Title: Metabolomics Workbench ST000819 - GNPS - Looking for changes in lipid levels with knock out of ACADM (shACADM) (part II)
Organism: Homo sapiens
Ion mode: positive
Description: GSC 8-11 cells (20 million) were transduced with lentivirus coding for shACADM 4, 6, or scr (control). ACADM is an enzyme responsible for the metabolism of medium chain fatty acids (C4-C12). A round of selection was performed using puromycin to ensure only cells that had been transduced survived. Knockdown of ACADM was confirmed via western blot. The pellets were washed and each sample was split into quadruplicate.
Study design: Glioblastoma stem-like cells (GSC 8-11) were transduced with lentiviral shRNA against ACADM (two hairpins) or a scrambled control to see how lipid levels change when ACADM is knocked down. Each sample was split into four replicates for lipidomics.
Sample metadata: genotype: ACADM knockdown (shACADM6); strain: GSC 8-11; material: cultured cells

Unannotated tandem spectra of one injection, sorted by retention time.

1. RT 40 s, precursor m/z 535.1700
LARGE (33-100%):
453.167
MEDIUM (8-33%):
535.166
SMALL (0-8%):
437.198

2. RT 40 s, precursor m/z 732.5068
LARGE (33-100%):
318.300
SMALL (0-8%):
453.167; 415.204; 432.240; 547.335; 316.285; 454.169

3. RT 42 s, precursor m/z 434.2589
LARGE (33-100%):
417.217
MEDIUM (8-33%):
119.086; 120.089; 135.081
SMALL (0-8%):
136.084; 283.141; 416.215; 121.091; 137.087; 399.206; 282.138

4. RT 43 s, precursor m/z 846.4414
LARGE (33-100%):
415.211; 846.444; 432.239
MEDIUM (8-33%):
119.086
SMALL (0-8%):
281.136

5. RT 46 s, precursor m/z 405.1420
LARGE (33-100%):
388.185
MEDIUM (8-33%):
105.070; 121.065; 106.074
SMALL (0-8%):
268.126; 122.069; 332.133; 267.122; 370.171; 129.055; 147.065; 360.998

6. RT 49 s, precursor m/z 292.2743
LARGE (33-100%):
292.274
MEDIUM (8-33%):
244.254
SMALL (0-8%):
242.247; 243.250; 88.081; 274.218; 275.208; 275.255; 257.143; 274.265; 257.191; 232.168; 89.080; 275.122; 250.186; 123.084; 167.124; 246.221; 209.077; 75.063; 275.223; 274.256; 209.093; 141.089; 107.066; 119.089; 230.238; 171.140

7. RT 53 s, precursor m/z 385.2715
LARGE (33-100%):
385.274
MEDIUM (8-33%):
59.063; 102.091; 350.304
SMALL (0-8%):
88.116; 368.373; 213.168; 368.320; 367.310; 128.109; 202.108; 367.338; 332.280; 123.116; 368.263; 85.030; 119.050; 228.140; 334.286; 368.302; 367.242; 353.319; 333.277; 325.002; 325.158; 81.068; 145.049; 302.193; 103.098; 149.136; 264.954; 89.121; 325.169; 368.224; 227.130; 351.322

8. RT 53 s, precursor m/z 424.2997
LARGE (33-100%):
239.149; 407.337
MEDIUM (8-33%):
390.294; 133.084; 407.150; 308.187; 59.062; 365.135; 88.114; 407.237; 337.215; 389.342; 85.029; 177.113; 89.062; 254.156; 294.177; 195.110
SMALL (0-8%):
105.068; 322.196; 195.141; 95.088; 264.163; 407.290; 224.167; 323.182; 102.129; 283.232; 389.266; 375.215; 407.135; 322.203; 221.128; 211.111; 296.184; 364.114

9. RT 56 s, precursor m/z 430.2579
LARGE (33-100%):
88.113; 430.259
SMALL (0-8%):
88.078; 395.224; 115.076; 372.340; 413.167; 413.342; 370.239

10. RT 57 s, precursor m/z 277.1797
LARGE (33-100%):
221.115; 157.017; 98.978
MEDIUM (8-33%):
179.104; 235.165; 158.010; 199.028; 258.962; 161.094; 159.080; 217.056; 217.157; 57.073; 165.065; 146.157; 159.118; 236.013; 137.058; 59.065; 193.120; 177.086
SMALL (0-8%):
161.110; 157.050; 259.126; 217.036; 203.106; 179.114; 165.051; 164.072; 84.079; 260.203; 216.939; 217.114; 173.129; 260.121; 131.099

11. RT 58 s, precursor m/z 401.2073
LARGE (33-100%):
401.205; 59.063; 88.114
MEDIUM (8-33%):
341.098
SMALL (0-8%):
89.117; 366.301; 341.078; 296.936; 296.949; 296.962; 384.319; 349.285; 272.161; 281.132; 384.283; 196.135; 333.278; 173.147

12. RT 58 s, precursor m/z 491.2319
LARGE (33-100%):
491.231
MEDIUM (8-33%):
59.065; 432.218
SMALL (0-8%):
474.415; 208.103; 430.916; 474.393; 474.211; 473.278; 431.159; 409.162; 327.013; 433.129; 431.046; 105.116; 104.107; 326.964; 353.137; 88.110

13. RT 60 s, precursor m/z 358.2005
LARGE (33-100%):
341.093
MEDIUM (8-33%):
358.202; 256.963
SMALL (0-8%):
313.143; 229.038; 152.062; 247.052; 341.193; 149.021; 323.219; 91.055; 309.210; 215.025; 165.071; 265.065; 300.289

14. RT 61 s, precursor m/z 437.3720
LARGE (33-100%):
437.375; 377.130
MEDIUM (8-33%):
402.344; 420.346; 261.044; 385.307; 256.961; 420.330; 403.327; 367.297; 279.049; 210.183
SMALL (0-8%):
321.067; 402.328; 160.992; 392.286; 384.339; 266.153; 309.199; 420.248; 419.375; 235.057; 204.980; 377.156; 149.017; 133.098; 278.177; 119.085; 260.128; 256.974; 217.058; 167.111; 59.058; 59.065; 227.206; 384.324

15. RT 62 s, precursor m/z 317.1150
LARGE (33-100%):
317.115
MEDIUM (8-33%):
256.967; 282.248
SMALL (0-8%):
300.263; 264.239; 246.228; 196.921; 230.245; 300.202; 253.173; 142.088; 59.063; 299.203; 147.082; 98.978; 208.177; 88.110; 88.120; 67.057; 275.938; 271.190; 256.998; 109.101; 236.206

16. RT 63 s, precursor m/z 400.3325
LARGE (33-100%):
400.331
MEDIUM (8-33%):
88.114
SMALL (0-8%):
85.030; 341.254; 383.280; 199.074; 300.168; 299.166; 365.303; 88.078; 271.161; 281.244; 271.144; 133.103

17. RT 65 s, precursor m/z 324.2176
LARGE (33-100%):
324.215; 279.156; 149.022
MEDIUM (8-33%):
205.084; 279.089
SMALL (0-8%):
289.188; 307.233; 289.215; 282.182; 307.256; 271.203; 223.101; 207.136; 307.207; 123.112; 201.041; 163.152; 197.132; 307.186; 57.072; 283.085; 119.076; 241.119; 88.114; 181.098; 173.134; 306.259; 289.162; 139.013; 121.041; 109.102; 151.035; 147.110; 79.051; 307.277

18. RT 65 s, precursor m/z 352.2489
LARGE (33-100%):
74.098; 352.248
MEDIUM (8-33%):
335.280; 279.088
SMALL (0-8%):
335.302; 195.117; 223.157; 335.226; 334.304; 149.018; 59.064; 225.169; 71.086; 251.147; 133.091

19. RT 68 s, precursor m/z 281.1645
LARGE (33-100%):
151.027; 150.025; 149.023; 281.165
MEDIUM (8-33%):
207.090
SMALL (0-8%):
57.072; 206.087; 205.083; 123.035; 122.032; 121.028; 58.076; 169.040; 225.104; 239.115; 127.088; 100.973

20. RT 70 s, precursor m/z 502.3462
LARGE (33-100%):
361.274; 502.344
MEDIUM (8-33%):
493.835
SMALL (0-8%):
313.278; 203.181; 430.768; 88.114; 119.085; 199.135; 484.277; 269.222; 121.067; 287.239

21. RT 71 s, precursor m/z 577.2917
LARGE (33-100%):
577.291
MEDIUM (8-33%):
361.275
SMALL (0-8%):
59.064; 560.281; 388.293; 560.326; 391.296; 542.310; 102.054; 560.303; 560.410; 221.134; 560.387; 517.204; 202.111

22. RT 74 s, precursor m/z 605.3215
LARGE (33-100%):
263.164; 264.167; 207.101; 476.236; 177.127; 532.296; 208.104
MEDIUM (8-33%):
178.130; 475.233; 588.356
SMALL (0-8%):
389.271; 163.074; 219.138; 87.045; 121.066; 531.296; 220.142; 605.318; 164.078

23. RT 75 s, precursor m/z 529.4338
LARGE (33-100%):
529.433; 313.274; 388.293
MEDIUM (8-33%):
512.297; 340.293; 494.291; 59.062
SMALL (0-8%):
471.368; 512.320; 102.057; 494.271; 387.286; 339.296; 363.208; 520.864; 470.206; 239.243; 494.311; 476.299

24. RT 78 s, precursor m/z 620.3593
LARGE (33-100%):
620.360
MEDIUM (8-33%):
540.447; 88.113
SMALL (0-8%):
184.072; 523.424; 533.330; 217.121; 603.328; 523.402; 603.401; 415.227; 533.242; 602.434; 547.327; 603.382; 74.099; 397.207; 561.245; 560.302; 558.277; 133.085

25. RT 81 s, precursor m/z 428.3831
LARGE (33-100%):
428.387
MEDIUM (8-33%):
59.064
SMALL (0-8%):
267.170; 88.113; 327.186; 271.159; 119.082; 103.084; 121.100

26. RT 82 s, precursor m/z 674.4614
LARGE (33-100%):
674.463
MEDIUM (8-33%):
88.113
SMALL (0-8%):
657.340; 469.361; 272.300; 642.544

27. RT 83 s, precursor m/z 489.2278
LARGE (33-100%):
489.231; 105.070
MEDIUM (8-33%):
369.163; 392.348
SMALL (0-8%):
472.273; 383.149; 211.064; 249.119; 392.326; 266.148; 229.088; 119.053; 59.072; 119.045; 247.091; 233.120; 79.051

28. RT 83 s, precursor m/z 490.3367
LARGE (33-100%):
490.339; 88.114
SMALL (0-8%):
473.400; 207.103; 88.077; 105.072; 473.379; 455.358; 106.075

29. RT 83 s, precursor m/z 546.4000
LARGE (33-100%):
546.399
MEDIUM (8-33%):
529.372; 184.073
SMALL (0-8%):
403.235; 291.232; 133.085; 247.205; 177.109; 528.342; 335.258; 89.060; 165.092; 121.065; 209.115; 221.139; 529.271

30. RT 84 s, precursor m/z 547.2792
LARGE (33-100%):
547.279
MEDIUM (8-33%):
530.373; 59.064; 184.074
SMALL (0-8%):
404.238; 185.080; 292.238; 133.086; 530.265; 291.231; 403.226; 178.113; 89.060; 336.266; 177.109; 247.204; 529.340; 165.092; 529.364; 512.241; 425.142; 210.120; 248.205; 386.224; 125.000; 119.085; 85.100; 134.090; 408.192
